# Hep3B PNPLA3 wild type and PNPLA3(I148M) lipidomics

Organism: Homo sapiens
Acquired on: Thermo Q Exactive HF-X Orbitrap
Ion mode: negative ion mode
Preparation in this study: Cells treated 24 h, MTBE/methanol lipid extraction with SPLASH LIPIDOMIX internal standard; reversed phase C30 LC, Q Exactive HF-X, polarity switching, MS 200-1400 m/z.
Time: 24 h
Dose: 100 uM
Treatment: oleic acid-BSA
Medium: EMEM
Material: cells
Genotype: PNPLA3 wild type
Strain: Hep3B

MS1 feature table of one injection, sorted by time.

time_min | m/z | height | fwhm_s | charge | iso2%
0.73 | 210.8836 | 5.6e4 | 30 | - | -
0.73 | 212.8813 | 4.2e4 | 29 | - | -
0.86 | 238.9313 | 1.0e5 | 4 | - | -
0.86 | 306.9189 | 9.9e4 | 4 | - | -
0.86 | 231.9917 | 7.2e4 | 6 | - | -
0.86 | 578.8688 | 7.1e4 | 5 | - | -
0.86 | 646.8561 | 6.2e4 | 7 | - | -
0.86 | 217.9760 | 6.1e4 | 6 | - | -
0.86 | 374.9062 | 5.9e4 | 4 | - | -
0.86 | 510.8809 | 5.6e4 | 7 | - | -
0.86 | 442.8938 | 5.2e4 | 5 | - | -
0.86 | 714.8437 | 4.4e4 | 5 | - | -
0.87 | 328.9793 | 3.4e5 | 6 | 1 | 8
0.87 | 384.9352 | 2.9e5 | 6 | 1 | -
0.87 | 452.9225 | 2.3e5 | 6 | 1 | -
0.87 | 520.9098 | 2.0e5 | 7 | 1 | -
0.87 | 225.0165 | 1.8e5 | 9 | - | -
0.87 | 242.9432 | 1.6e5 | 12 | 1 | -
0.87 | 588.8974 | 1.6e5 | 8 | 1 | -
0.87 | 656.8847 | 1.3e5 | 7 | 1 | -
0.87 | 202.9283 | 1.2e5 | 5 | - | -
0.87 | 226.9655 | 1.0e5 | 8 | 1 | 17
0.87 | 369.0438 | 8.4e4 | 8 | 1 | -
0.87 | 724.8726 | 8.2e4 | 7 | - | -
0.87 | 312.0949 | 6.8e4 | 10 | - | -
0.87 | 310.9308 | 6.5e4 | 8 | - | -
0.87 | 264.9342 | 6.1e4 | 4 | - | -
0.87 | 242.0053 | 4.3e4 | 6 | - | -
0.87 | 332.9216 | 4.1e4 | 4 | - | -
0.89 | 248.9020 | 1.3e5 | 9 | 1 | 12
0.89 | 792.8602 | 5.4e4 | 7 | - | -
0.89 | 860.8476 | 4.1e4 | 6 | - | -
0.93 | 293.0043 | 1.1e5 | 8 | 1 | -
0.93 | 222.8777 | 1.1e5 | 10 | - | -
0.93 | 216.8791 | 7.3e4 | 9 | - | -
0.93 | 220.8770 | 7.2e4 | 10 | - | -
0.93 | 333.1131 | 6.3e4 | 10 | - | -
0.93 | 351.1237 | 5.0e4 | 5 | - | -
0.93 | 238.0717 | 4.1e4 | 6 | - | -
0.93 | 219.0484 | 3.9e4 | 8 | - | -
0.95 | 447.1340 | 1.7e5 | 6 | 1 | -
0.95 | 227.0709 | 1.6e5 | 7 | 1 | -
0.95 | 411.1599 | 1.3e5 | 9 | 1 | -
0.95 | 543.0729 | 1.0e5 | 6 | 1 | -
0.95 | 219.8782 | 6.1e4 | 10 | - | -
0.95 | 517.2017 | 5.7e4 | 9 | 1 | -
0.95 | 305.0816 | 5.6e4 | 4 | - | -
0.95 | 221.8783 | 4.8e4 | 10 | - | -
0.95 | 419.1111 | 4.7e4 | 11 | - | -
0.95 | 224.8797 | 4.5e4 | 10 | - | -
0.95 | 218.8774 | 4.2e4 | 11 | - | -
0.97 | 305.1181 | 2.3e5 | 9 | 1 | -
0.97 | 242.1758 | 2.0e5 | 7 | 1 | -
0.97 | 211.0971 | 9.2e4 | 7 | 1 | -
0.97 | 922.4806 | 6.6e4 | 12 | 1 | 21
0.97 | 435.1722 | 6.4e4 | 6 | - | -
0.97 | 514.8928 | 3.9e4 | 12 | - | -
1.02 | 295.1549 | 9.3e4 | 9 | 1 | -
1.06 | 433.1402 | 3.4e5 | 7 | 1 | 4
1.08 | 210.8836 | 1.2e5 | 13 | - | -
1.08 | 224.8031 | 4.6e4 | 10 | - | -
1.09 | 212.8813 | 9.6e4 | 13 | - | -
1.11 | 423.1636 | 8.5e4 | 8 | 1 | -
1.12 | 221.1544 | 5.8e4 | 9 | - | -
1.15 | 239.0669 | 4.3e4 | 6 | - | -
1.17 | 297.1528 | 2.7e5 | 6 | 1 | 6
1.17 | 239.1286 | 1.9e5 | 9 | 1 | -
1.17 | 236.1051 | 9.6e4 | 9 | 1 | -
1.18 | 356.0750 | 4.3e4 | 8 | - | -
1.20 | 242.0819 | 1.9e5 | 8 | 1 | -
1.23 | 387.2863 | 1.5e5 | 9 | 1 | -
1.27 | 309.1740 | 3.5e5 | 7 | 1 | -
1.27 | 308.0750 | 6.6e4 | 9 | - | -
1.33 | 433.1402 | 2.5e5 | 6 | 1 | -
1.33 | 293.1394 | 6.5e4 | 11 | 1 | -
1.34 | 353.2003 | 2.0e5 | 8 | 1 | 6
1.34 | 389.1589 | 4.9e4 | 12 | - | -
1.41 | 388.1554 | 1.6e5 | 12 | - | -
1.41 | 397.2264 | 9.9e4 | 10 | - | -
1.41 | 441.2525 | 4.8e4 | 13 | 1 | -
1.43 | 502.1484 | 7.2e4 | 13 | - | -
1.46 | 280.1553 | 6.7e4 | 11 | - | -
1.51 | 233.1544 | 4.7e4 | 9 | 1 | -
1.57 | 619.2888 | 6.0e4 | 5 | 1 | -
1.60 | 555.2726 | 1.9e5 | 6 | 1 | 5
1.62 | 415.3176 | 4.1e4 | 10 | 1 | -
1.63 | 353.2003 | 2.4e5 | 7 | 1 | 5
1.63 | 346.1447 | 8.0e4 | 11 | 1 | -
1.65 | 221.1543 | 5.2e4 | 10 | 1 | -
1.71 | 397.2263 | 1.7e5 | 6 | 1 | -
1.71 | 433.1806 | 1.2e5 | 15 | 1 | -
1.74 | 512.2991 | 1.1e5 | 8 | 1 | -
1.74 | 441.2525 | 9.8e4 | 6 | 1 | -
1.76 | 391.2853 | 1.3e5 | 11 | 1 | -
1.76 | 485.2787 | 4.8e4 | 7 | 1 | -
1.77 | 612.3306 | 9.8e4 | 9 | 1 | -
1.79 | 293.1792 | 3.3e5 | 6 | 1 | 4
1.82 | 405.1857 | 5.1e4 | 13 | 1 | -
1.85 | 250.1446 | 1.1e5 | 10 | 1 | -
1.87 | 588.3305 | 1.3e5 | 11 | 1 | -
1.88 | 538.3148 | 2.7e5 | 13 | 1 | 6
1.88 | 450.2624 | 5.1e4 | 15 | 1 | -
1.93 | 552.2730 | 7.9e4 | 6 | 1 | -
1.93 | 564.3304 | 6.6e4 | 17 | - | -
1.97 | 476.2780 | 6.4e4 | 8 | 1 | -
2.01 | 526.2935 | 4.0e4 | 8 | 1 | -
2.03 | 597.3045 | 6.3e4 | 6 | 1 | -
2.06 | 265.1638 | 4.6e4 | 16 | - | -
2.06 | 528.2730 | 4.2e4 | 7 | 1 | -
2.11 | 526.3148 | 1.2e5 | 9 | 1 | -
2.12 | 378.1533 | 7.0e4 | 16 | - | -
2.14 | 264.1604 | 2.5e5 | 17 | - | -
2.14 | 337.2054 | 1.5e5 | 6 | 1 | -
2.18 | 597.3045 | 6.8e4 | 6 | 1 | -
2.23 | 552.3307 | 4.2e4 | 8 | 1 | -
2.32 | 590.3464 | 4.2e4 | 20 | 1 | -
2.35 | 381.2316 | 1.0e5 | 7 | 1 | -
2.43 | 699.3809 | 4.8e4 | 8 | 1 | -
2.43 | 492.3539 | 4.1e4 | 6 | - | -
2.46 | 473.2822 | 2.3e5 | 6 | 1 | -
2.48 | 462.3435 | 1.2e5 | 7 | 1 | -
2.48 | 425.2577 | 7.3e4 | 7 | - | -
2.51 | 384.9350 | 8.2e4 | 26 | - | -
2.56 | 469.2837 | 4.9e4 | 7 | - | -
2.57 | 670.2879 | 3.8e4 | 8 | - | -
2.59 | 608.3179 | 1.6e5 | 9 | 1 | -
2.59 | 214.4447 | 8.7e4 | 15 | - | -
2.59 | 210.9687 | 7.2e4 | 114 | - | -
2.59 | 676.3051 | 5.7e4 | 8 | - | -
2.60 | 255.2328 | 4.6e4 | 17 | - | -
2.60 | 387.1029 | 4.4e4 | 23 | - | -
2.60 | 243.1598 | 3.9e4 | 9 | - | -
2.62 | 520.2651 | 4.1e4 | 4 | - | -
2.62 | 478.2738 | 3.9e4 | 9 | - | -
2.63 | 321.2102 | 1.0e5 | 6 | - | -
2.63 | 401.0823 | 4.3e4 | 36 | - | -
2.65 | 515.2623 | 1.7e5 | 8 | - | -
2.65 | 348.9537 | 4.5e4 | 25 | - | -
2.66 | 271.0158 | 1.9e5 | 29 | - | -
2.66 | 447.2748 | 7.8e4 | 8 | - | -
2.66 | 569.4083 | 4.1e4 | 5 | - | -
2.66 | 437.2461 | 3.8e4 | 14 | - | -
2.68 | 212.9786 | 3.4e5 | 25 | - | -
2.68 | 314.1121 | 7.6e4 | 170 | - | -
2.68 | 441.2466 | 7.0e4 | 18 | - | -
2.68 | 573.6440 | 3.8e4 | 5 | - | -
2.69 | 232.9862 | 1.7e5 | 26 | - | -
2.69 | 407.1684 | 5.0e4 | 9 | - | -
2.71 | 641.3774 | 2.6e5 | 11 | 1 | -
2.71 | 512.3623 | 8.8e4 | 10 | - | -
2.71 | 1101.7804 | 6.1e4 | 6 | - | -
2.71 | 573.1340 | 6.0e4 | 6 | - | -
2.71 | 703.3480 | 5.3e4 | 11 | - | -
2.71 | 777.3525 | 4.1e4 | 10 | - | -
2.71 | 376.0674 | 3.8e4 | 105 | - | -
2.73 | 299.9188 | 1.9e5 | 17 | - | -
2.73 | 288.2924 | 5.9e4 | 13 | - | -
2.73 | 567.3236 | 4.6e4 | 8 | - | -
2.73 | 280.9828 | 4.2e4 | 8 | - | -
2.73 | 571.3768 | 3.9e4 | 7 | - | -
2.73 | 302.8311 | 3.9e4 | 21 | - | -
2.74 | 553.3245 | 1.1e5 | 9 | - | -
2.74 | 709.3653 | 9.1e4 | 8 | - | -
2.74 | 634.3337 | 7.9e4 | 13 | - | -
2.74 | 1013.7281 | 4.6e4 | 5 | - | -
2.74 | 281.2486 | 4.6e4 | 22 | - | -
2.74 | 359.0706 | 4.4e4 | 25 | - | -
2.74 | 430.0685 | 3.9e4 | 21 | - | -
2.75 | 214.4489 | 9.9e4 | 11 | - | -
2.75 | 275.0761 | 9.3e4 | 27 | - | -
2.75 | 344.9788 | 3.9e4 | 25 | - | -
2.75 | 621.3118 | 3.8e4 | 6 | - | -
2.77 | 423.2748 | 7.9e4 | 15 | - | -
2.77 | 212.9643 | 5.9e4 | 31 | - | -
2.77 | 264.9342 | 4.0e4 | 15 | - | -
2.79 | 546.2810 | 8.7e4 | 7 | - | -
2.79 | 368.9613 | 4.1e4 | 25 | - | -
2.82 | 491.2622 | 1.5e5 | 13 | 1 | -
2.82 | 413.2459 | 4.1e4 | 13 | - | -
2.85 | 339.2325 | 4.7e4 | 12 | - | -
2.93 | 301.2171 | 4.5e4 | 11 | 1 | -
2.93 | 681.2961 | 3.7e4 | 9 | 1 | -
3.02 | 524.3356 | 1.2e5 | 13 | 1 | -
3.09 | 436.2831 | 1.2e5 | 8 | 1 | -
3.10 | 599.3202 | 2.5e5 | 6 | 1 | 7
3.14 | 526.3514 | 9.8e4 | 11 | - | -
3.18 | 438.2990 | 4.1e4 | 7 | 1 | -
3.22 | 554.3461 | 3.6e5 | 12 | 1 | 7
3.22 | 494.3252 | 3.9e4 | 13 | 1 | -
3.23 | 271.2279 | 1.0e5 | 7 | 1 | -
3.25 | 466.2936 | 1.2e5 | 8 | 1 | 6
3.25 | 462.2991 | 4.3e4 | 8 | 1 | -
3.31 | 580.3620 | 4.5e4 | 12 | 1 | -
3.47 | 327.2329 | 9.3e4 | 12 | 1 | -
3.50 | 297.2434 | 5.5e4 | 13 | - | -
3.52 | 212.9104 | 5.2e4 | 90 | - | -
3.66 | 253.2170 | 6.4e4 | 12 | - | -
3.71 | 353.1426 | 3.9e4 | 15 | - | -
3.75 | 490.3749 | 1.2e5 | 6 | 1 | -
3.77 | 348.9540 | 4.6e4 | 19 | - | -
